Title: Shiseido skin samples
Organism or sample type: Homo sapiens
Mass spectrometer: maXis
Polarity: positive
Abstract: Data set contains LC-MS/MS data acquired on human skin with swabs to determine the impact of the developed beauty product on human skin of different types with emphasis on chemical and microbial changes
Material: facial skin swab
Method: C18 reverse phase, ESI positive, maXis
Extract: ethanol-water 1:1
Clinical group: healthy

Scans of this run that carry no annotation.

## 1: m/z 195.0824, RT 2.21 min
MAJOR (15-100%): 89.059 / 133.091 / 135.046 / 139.035 / 156.058 / 176.977 / 177.112 / 177.980
MINOR (0-15%): 133.068 / 133.120 / 134.089 / 138.060 / 154.827 / 158.964 / 167.018 / 172.963 / 179.067 / 180.044

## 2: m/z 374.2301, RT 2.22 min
MAJOR (15-100%): 357.210 / 358.215
MINOR (0-15%): 89.059 / 101.059 / 133.085 / 145.085 / 177.110 / 189.113 / 195.123 / 198.083 / 207.122 / 251.148

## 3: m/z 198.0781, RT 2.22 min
MAJOR (15-100%): 132.044 / 145.049 / 154.056 / 167.066 / 176.069
MINOR (0-15%): 108.030 / 112.992 / 113.995 / 122.037 / 130.049 / 132.978 / 133.046 / 141.046 / 163.029 / 178.063 / 185.040 / 187.033 / 193.037

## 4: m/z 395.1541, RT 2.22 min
MAJOR (15-100%): 202.121 / 217.051 / 219.051 / 261.070 / 307.106 / 351.131 / 351.194 / 376.699 / 393.169
MINOR (0-15%): 118.999 / 260.044 / 281.094 / 289.091 / 325.045 / 331.203 / 332.199 / 365.887 / 370.928

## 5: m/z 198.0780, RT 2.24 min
MAJOR (15-100%): 176.069 / 198.082
MINOR (0-15%): 100.990 / 123.032 / 132.045 / 145.019 / 145.049 / 146.046 / 153.048 / 154.056 / 155.069 / 161.065 / 167.066 / 178.072 / 181.037 / 189.041 / 189.079 / 193.035

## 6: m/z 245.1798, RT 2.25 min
MAJOR (15-100%): 86.096 / 132.102 / 156.808 / 237.107 / 242.964
MINOR (0-15%): 142.084

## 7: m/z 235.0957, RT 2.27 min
MAJOR (15-100%): 101.060 / 119.003 / 139.049 / 151.054 / 160.059 / 161.020 / 163.033 / 167.063 / 174.931 / 182.067 / 198.946 / 204.088 / 213.090 / 215.149 / 219.054 / 228.109 / 231.068
MINOR (0-15%): 154.057

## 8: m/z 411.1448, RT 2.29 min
MAJOR (15-100%): 365.147 / 366.150
MINOR (0-15%): 189.042 / 207.054 / 233.068 / 251.079 / 259.084 / 277.095 / 321.119 / 322.128 / 367.151

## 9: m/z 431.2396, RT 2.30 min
MAJOR (15-100%): 89.058 / 101.060 / 133.084 / 133.103 / 134.089 / 145.082 / 146.087 / 151.099 / 163.093 / 189.107 / 207.118 / 225.134 / 251.147 / 263.160 / 313.180 / 325.187 / 327.202 / 381.194

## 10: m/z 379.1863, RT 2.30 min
MAJOR (15-100%): 205.013 / 206.020 / 237.089 / 249.039 / 250.053 / 263.051 / 277.114 / 291.062 / 292.055 / 293.064 / 307.088 / 318.080 / 337.087
MINOR (0-15%): 202.999 / 222.010 / 247.042 / 314.067 / 360.178

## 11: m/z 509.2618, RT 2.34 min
MAJOR (15-100%): 183.076 / 346.170
MINOR (0-15%): 134.092 / 327.223 / 339.973 / 346.694 / 348.689 / 352.194 / 395.889 / 426.713 / 434.186 / 434.767 / 441.371 / 461.690 / 469.194 / 470.218 / 498.496 / 507.495

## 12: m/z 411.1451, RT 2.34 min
MAJOR (15-100%): 365.148 / 366.152
MINOR (0-15%): 189.042 / 207.049 / 224.885 / 233.069 / 251.080 / 277.093 / 278.095 / 303.110 / 321.119 / 322.126 / 327.204 / 367.162

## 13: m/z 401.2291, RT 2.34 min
MAJOR (15-100%): 89.059 / 101.058 / 133.085 / 145.085 / 151.095 / 177.112 / 189.110 / 195.120 / 207.121 / 251.146
MINOR (0-15%): 163.095 / 178.119 / 215.130 / 239.149 / 295.170 / 313.186 / 357.205 / 365.145

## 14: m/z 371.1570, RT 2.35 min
MAJOR (15-100%): 95.084 / 175.054 / 193.059 / 197.085 / 215.133 / 219.080 / 263.119 / 279.859 / 284.188 / 303.177 / 310.978 / 327.200 / 328.235 / 342.136 / 350.387 / 351.158 / 352.159 / 352.872

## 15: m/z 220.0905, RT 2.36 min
MAJOR (15-100%): 154.056 / 167.062 / 176.069 / 198.081
MINOR (0-15%): 120.085 / 145.049 / 145.102 / 175.027 / 177.076 / 189.073 / 199.083 / 207.050 / 209.075 / 218.055

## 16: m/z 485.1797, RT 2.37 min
MAJOR (15-100%): 439.183 / 440.190
MINOR (0-15%): 207.049 / 219.050 / 251.081 / 263.078 / 281.088 / 307.105 / 351.126 / 378.147 / 395.161 / 441.180

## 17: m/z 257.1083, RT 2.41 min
MAJOR (15-100%): 145.049 / 160.059 / 167.062 / 182.070 / 187.029 / 189.075 / 204.082 / 211.093 / 235.100 / 239.145
MINOR (0-15%): 133.088 / 138.045 / 154.056 / 168.051 / 176.069 / 213.085 / 226.093 / 236.107

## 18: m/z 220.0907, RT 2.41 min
MAJOR (15-100%): 145.053 / 152.062 / 154.054 / 167.064 / 176.069 / 189.041 / 198.081
MINOR (0-15%): 123.037 / 126.038 / 155.890 / 168.961 / 174.070 / 179.176 / 189.074 / 201.799 / 207.054

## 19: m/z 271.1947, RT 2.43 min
MAJOR (15-100%): 86.096 / 87.103 / 158.118 / 178.135
MINOR (0-15%): 123.083 / 132.087 / 140.104 / 198.071 / 205.090 / 225.192 / 226.196 / 234.939 / 253.117 / 254.141

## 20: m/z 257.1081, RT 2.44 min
MAJOR (15-100%): 113.029 / 145.051 / 154.056 / 158.115 / 167.063 / 179.018 / 182.071 / 184.098 / 189.074 / 205.092 / 219.086 / 226.094 / 233.055 / 235.098 / 238.141 / 239.143 / 240.196 / 249.048

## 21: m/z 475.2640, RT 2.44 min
MAJOR (15-100%): 89.060 / 101.058 / 133.085 / 145.085 / 175.097 / 178.115 / 189.042 / 251.144 / 269.166 / 294.124 / 295.174 / 307.170 / 314.065 / 326.178 / 371.233 / 409.186 / 431.250 / 458.290

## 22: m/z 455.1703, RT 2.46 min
MAJOR (15-100%): 409.173 / 410.176
MINOR (0-15%): 189.043 / 207.053 / 233.069 / 234.070 / 251.077 / 252.085 / 277.096 / 295.109 / 303.113 / 321.123 / 365.144 / 409.119 / 411.176

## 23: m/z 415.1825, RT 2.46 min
MAJOR (15-100%): 193.064 / 219.078 / 395.184 / 396.187
MINOR (0-15%): 123.023 / 147.023 / 167.043 / 175.054 / 195.059 / 220.088 / 263.110 / 265.101 / 307.138 / 308.138 / 371.224 / 395.247 / 397.190 / 413.195

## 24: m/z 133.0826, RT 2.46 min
MAJOR (15-100%): 89.058 / 115.999 / 133.085

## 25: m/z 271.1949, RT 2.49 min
MAJOR (15-100%): 254.138
MINOR (0-15%): 86.095 / 95.085 / 114.055 / 123.079 / 141.088 / 158.115 / 191.051 / 234.952 / 252.960 / 255.141

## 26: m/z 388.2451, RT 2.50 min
MAJOR (15-100%): 133.085 / 371.226 / 372.231
MINOR (0-15%): 89.059 / 177.112 / 221.136 / 283.173 / 327.201 / 373.233

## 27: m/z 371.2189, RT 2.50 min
MAJOR (15-100%): 89.060 / 133.085 / 177.110 / 221.138 / 283.175 / 327.199
MINOR (0-15%): 87.043 / 107.070 / 117.055 / 134.091 / 175.097 / 178.116 / 195.118 / 196.126 / 239.148 / 265.161 / 353.203 / 355.196

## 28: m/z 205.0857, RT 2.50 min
MAJOR (15-100%): 161.064 / 183.076 / 184.083
MINOR (0-15%): 112.986 / 149.007 / 181.007 / 189.038

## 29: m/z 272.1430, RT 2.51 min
MAJOR (15-100%): 254.138 / 255.141
MINOR (0-15%): 95.083 / 95.103 / 114.056 / 158.118 / 193.061 / 208.132 / 252.959

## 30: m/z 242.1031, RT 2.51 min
MAJOR (15-100%): 152.060 / 154.056 / 161.063 / 168.053 / 196.085 / 198.085 / 211.094 / 220.097
MINOR (0-15%): 95.084 / 124.988 / 176.066 / 179.057 / 189.082 / 190.079 / 221.924 / 223.130 / 230.066 / 233.082

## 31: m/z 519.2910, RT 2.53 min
MAJOR (15-100%): 133.084 / 519.298
MINOR (0-15%): 89.059 / 101.058 / 145.084 / 163.097 / 177.112 / 189.108 / 195.124 / 207.120 / 251.151 / 263.142 / 295.185 / 307.176 / 313.207 / 357.212 / 507.487 / 516.856

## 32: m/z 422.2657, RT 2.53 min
MAJOR (15-100%): 95.099 / 132.098 / 171.109 / 185.138 / 235.142 / 252.097 / 253.125 / 280.136 / 351.153 / 373.214 / 381.043 / 381.846 / 383.902 / 402.189 / 416.965 / 420.231 / 422.269
MINOR (0-15%): 276.186

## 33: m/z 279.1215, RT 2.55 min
MAJOR (15-100%): 86.096 / 160.054 / 166.085 / 182.070 / 191.076 / 199.054 / 204.084 / 207.056 / 225.058 / 226.094 / 233.065 / 235.077 / 248.935 / 251.079 / 257.110 / 268.944
MINOR (0-15%): 141.023 / 233.874

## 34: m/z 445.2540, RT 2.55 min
MAJOR (15-100%): 136.083 / 177.108 / 234.082 / 235.089 / 260.859 / 265.141 / 271.200 / 277.160 / 287.184 / 288.162 / 303.715 / 315.127 / 341.064 / 354.096 / 359.114 / 404.161 / 410.703 / 415.239

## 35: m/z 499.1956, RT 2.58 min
MAJOR (15-100%): 233.069 / 453.199 / 454.203
MINOR (0-15%): 189.041 / 207.051 / 251.080 / 277.093 / 303.116 / 321.121 / 347.136 / 365.149 / 409.173 / 455.205 / 499.203

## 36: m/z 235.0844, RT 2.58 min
MAJOR (15-100%): 138.033 / 147.035 / 160.043 / 191.064 / 205.012 / 235.087
MINOR (0-15%): 111.007 / 116.961 / 146.037 / 147.160 / 182.052 / 204.060 / 217.135 / 223.026 / 233.046

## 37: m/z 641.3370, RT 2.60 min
MAJOR (15-100%): 227.103
MINOR (0-15%): 205.090 / 228.107 / 434.227 / 434.728

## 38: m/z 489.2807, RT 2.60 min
MAJOR (15-100%): 89.059 / 101.060 / 133.085 / 177.111 / 409.175 / 453.198
MINOR (0-15%): 145.085 / 195.119 / 207.120 / 221.134 / 251.080 / 259.082 / 321.123 / 339.192 / 415.255 / 438.201 / 440.231 / 454.209

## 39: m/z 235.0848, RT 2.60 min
MAJOR (15-100%): 89.060 / 96.020 / 137.041 / 138.031 / 147.036 / 160.043 / 160.986 / 167.041 / 178.086 / 182.057 / 191.046 / 192.978 / 202.977 / 205.013 / 209.054 / 213.077 / 216.947 / 219.045

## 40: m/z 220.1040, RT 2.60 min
MAJOR (15-100%): 87.042 / 132.056 / 147.058 / 167.068 / 175.053 / 176.079 / 177.118 / 184.965 / 191.085 / 193.068 / 217.094
MINOR (0-15%): 152.109 / 154.108

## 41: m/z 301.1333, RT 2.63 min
MAJOR (15-100%): 83.046 / 133.084 / 161.066 / 167.062 / 173.061 / 181.946 / 189.083 / 204.076 / 211.088 / 212.087 / 226.096 / 248.109 / 263.079 / 268.181 / 276.956 / 277.031 / 279.126 / 283.172

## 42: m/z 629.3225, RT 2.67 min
MAJOR (15-100%): 133.079 / 249.123 / 268.080 / 311.205 / 332.188 / 337.093 / 360.173 / 378.183 / 397.685 / 412.336 / 430.098 / 497.188 / 497.223 / 509.193 / 512.203 / 540.391 / 568.797 / 622.750

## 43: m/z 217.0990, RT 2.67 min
MAJOR (15-100%): 217.103
MINOR (0-15%): 95.073 / 147.065 / 157.087 / 174.973 / 178.952 / 197.971 / 201.112 / 201.865 / 215.028

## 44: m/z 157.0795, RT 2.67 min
MAJOR (15-100%): 95.022 / 95.085 / 96.991 / 113.958 / 120.978 / 126.044 / 133.981 / 143.984 / 157.082

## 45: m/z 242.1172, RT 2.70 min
MAJOR (15-100%): 105.011 / 123.026 / 131.066 / 134.091 / 135.089 / 141.062 / 144.066 / 166.084 / 173.062 / 175.085 / 176.094 / 187.002 / 188.099 / 191.071 / 193.062 / 197.101 / 217.091 / 219.116

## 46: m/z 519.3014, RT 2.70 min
MAJOR (15-100%): 133.085 / 459.280 / 460.283
MINOR (0-15%): 84.080 / 89.058 / 169.136 / 177.109 / 239.143 / 249.109 / 281.099 / 282.119 / 360.214 / 371.222 / 416.065 / 443.752 / 483.242 / 503.245 / 517.278

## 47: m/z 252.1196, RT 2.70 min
MAJOR (15-100%): 129.054 / 132.055 / 133.085 / 175.055 / 181.036 / 193.034 / 193.062 / 194.072 / 195.070 / 216.939 / 219.081 / 220.081 / 229.104 / 234.951 / 235.949 / 242.116 / 250.120 / 252.118

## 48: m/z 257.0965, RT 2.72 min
MAJOR (15-100%): 177.117 / 209.154 / 235.080 / 239.149 / 249.037 / 251.056
MINOR (0-15%): 89.059 / 128.069 / 133.081 / 139.048 / 140.963 / 152.059 / 217.075 / 233.036 / 240.096 / 240.157 / 252.060 / 254.096

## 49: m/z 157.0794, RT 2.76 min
MAJOR (15-100%): 157.082
MINOR (0-15%): 84.960 / 95.084 / 96.065 / 123.079

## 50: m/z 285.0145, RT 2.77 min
MAJOR (15-100%): 108.042 / 156.011
MINOR (0-15%): 89.061 / 92.093 / 120.083 / 133.082 / 155.066 / 166.089 / 169.042 / 181.091 / 194.062 / 234.995 / 255.071 / 265.253 / 267.140 / 267.270 / 274.139

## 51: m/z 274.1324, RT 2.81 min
MAJOR (15-100%): 89.059 / 134.065 / 154.065 / 155.010 / 156.069 / 156.136 / 173.130 / 201.041 / 209.028 / 212.058 / 221.923 / 228.145 / 233.909 / 234.966 / 235.031 / 248.937 / 256.168 / 265.120

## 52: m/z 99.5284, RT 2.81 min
MAJOR (15-100%): 80.991

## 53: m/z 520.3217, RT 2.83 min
MAJOR (15-100%): 357.173 / 503.305 / 520.329
MINOR (0-15%): 133.082 / 177.111 / 235.156 / 274.083 / 304.155 / 318.138 / 320.177 / 357.426 / 387.163 / 456.854 / 485.910 / 486.240 / 498.996 / 504.303 / 518.222

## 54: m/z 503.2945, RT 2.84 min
MAJOR (15-100%): 89.059 / 117.046 / 133.086 / 177.091 / 177.108 / 180.105 / 224.061 / 261.132 / 279.133 / 313.891 / 327.204 / 441.928 / 455.151 / 470.853 / 482.880 / 487.266 / 488.269 / 503.297

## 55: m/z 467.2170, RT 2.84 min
MAJOR (15-100%): 136.083 / 154.055 / 171.065 / 263.028 / 266.134 / 269.142 / 288.794 / 312.142 / 316.132 / 329.131 / 374.813 / 428.837 / 442.013 / 446.854 / 447.882 / 459.753 / 464.873 / 465.245

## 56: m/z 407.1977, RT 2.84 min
MAJOR (15-100%): 132.100 / 173.047 / 176.052 / 183.111 / 207.006 / 248.126 / 265.091 / 297.054 / 316.201 / 345.180 / 352.872 / 373.181 / 388.892 / 389.892 / 396.220 / 398.867 / 404.694 / 405.197

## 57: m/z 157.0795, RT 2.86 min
MAJOR (15-100%): 157.083
MINOR (0-15%): 95.088

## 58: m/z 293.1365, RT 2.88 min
MAJOR (15-100%): 89.059 / 133.086 / 183.078 / 189.042 / 196.083 / 205.091 / 207.055 / 218.098 / 227.103 / 233.068 / 249.115 / 251.077 / 271.129 / 277.094
MINOR (0-15%): 161.061 / 240.109 / 272.133 / 283.177

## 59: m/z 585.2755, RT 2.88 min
MAJOR (15-100%): 583.293
MINOR (0-15%): 115.086 / 228.110 / 229.924 / 271.054 / 323.058 / 324.158 / 339.953 / 346.928 / 348.036 / 348.207 / 349.887 / 369.894 / 495.088 / 525.281 / 529.449 / 570.305 / 581.781

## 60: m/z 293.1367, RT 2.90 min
MAJOR (15-100%): 123.118 / 157.089 / 162.081 / 177.067 / 189.042 / 216.123 / 218.095 / 221.927 / 226.087 / 243.038 / 249.121 / 251.083 / 263.081 / 264.915 / 265.014 / 271.128 / 275.075 / 277.095

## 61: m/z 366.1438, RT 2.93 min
MAJOR (15-100%): 87.041 / 94.075 / 184.131 / 207.113 / 209.105 / 217.099 / 219.126 / 233.070 / 235.098 / 277.097 / 294.133 / 295.069 / 321.125 / 339.909 / 343.892 / 348.193 / 364.122 / 364.249

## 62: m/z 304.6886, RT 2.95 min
MAJOR (15-100%): 89.059 / 107.073 / 133.087 / 146.092 / 177.112 / 296.185
MINOR (0-15%): 97.063 / 118.055 / 156.106 / 179.112 / 191.076 / 209.066 / 214.109 / 221.093 / 221.132 / 239.150 / 249.026 / 274.183

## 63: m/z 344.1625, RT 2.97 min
MAJOR (15-100%): 254.138 / 255.142
MINOR (0-15%): 95.085 / 114.053 / 187.061 / 326.157

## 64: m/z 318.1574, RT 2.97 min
MAJOR (15-100%): 89.059 / 133.096 / 138.052 / 187.034 / 188.107 / 193.069 / 198.077 / 220.216 / 229.148 / 254.874 / 264.118 / 266.948 / 272.122 / 282.110 / 297.114 / 300.123 / 302.124 / 316.135

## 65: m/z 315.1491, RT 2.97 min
MAJOR (15-100%): 75.000 / 89.061 / 133.087 / 177.043 / 186.146 / 227.100 / 247.972 / 263.912 / 277.093 / 279.230 / 284.919 / 285.071 / 287.147 / 293.144 / 296.180 / 300.854 / 302.152 / 313.217

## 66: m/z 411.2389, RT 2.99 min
MAJOR (15-100%): 254.137 / 255.141
MINOR (0-15%): 95.085 / 114.056

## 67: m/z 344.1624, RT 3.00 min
MAJOR (15-100%): 89.059 / 182.058 / 184.128 / 204.069 / 205.075 / 209.023 / 209.067 / 228.998 / 248.090 / 254.142 / 291.049 / 299.904 / 306.906 / 307.134 / 327.197 / 328.200 / 337.167 / 339.892

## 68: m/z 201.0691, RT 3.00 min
MAJOR (15-100%): 159.967 / 201.072
MINOR (0-15%): 85.944 / 105.088 / 109.066 / 128.070 / 152.997 / 165.918 / 192.043

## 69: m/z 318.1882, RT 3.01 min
MAJOR (15-100%): 89.059 / 133.085 / 155.098 / 177.112
MINOR (0-15%): 90.066 / 102.067 / 107.069 / 111.072 / 124.079 / 131.068 / 134.087 / 146.094 / 164.103 / 178.115 / 199.124 / 221.137 / 239.149 / 283.174

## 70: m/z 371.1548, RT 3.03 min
MAJOR (15-100%): 348.160 / 348.662
MINOR (0-15%): 181.036 / 189.043 / 196.083 / 207.054 / 214.114 / 233.067 / 251.078 / 252.081 / 277.094 / 303.109 / 313.213 / 321.117 / 337.170 / 337.668 / 349.162 / 350.149

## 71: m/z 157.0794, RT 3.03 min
MAJOR (15-100%): 157.082
MINOR (0-15%): 95.084 / 121.026 / 123.082 / 141.089 / 141.178

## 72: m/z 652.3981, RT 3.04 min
MAJOR (15-100%): 133.085 / 134.092 / 177.111 / 221.137 / 635.385 / 636.394
MINOR (0-15%): 89.059 / 175.097 / 223.152 / 260.149 / 283.170 / 309.188 / 390.896 / 423.897 / 547.330 / 573.091 / 636.491 / 637.405

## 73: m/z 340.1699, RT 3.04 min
MAJOR (15-100%): 95.086 / 103.041 / 114.055 / 156.080 / 175.052 / 189.035 / 263.079 / 264.108 / 266.136 / 280.141 / 316.669 / 318.118 / 322.017 / 328.925 / 335.134 / 338.180 / 338.665

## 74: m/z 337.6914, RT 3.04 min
MAJOR (15-100%): 89.060 / 117.087 / 133.082 / 171.034 / 183.081 / 188.102 / 196.092 / 202.946 / 209.065 / 233.071 / 240.106 / 251.074 / 276.158 / 277.090 / 294.207 / 310.909 / 315.150 / 329.202
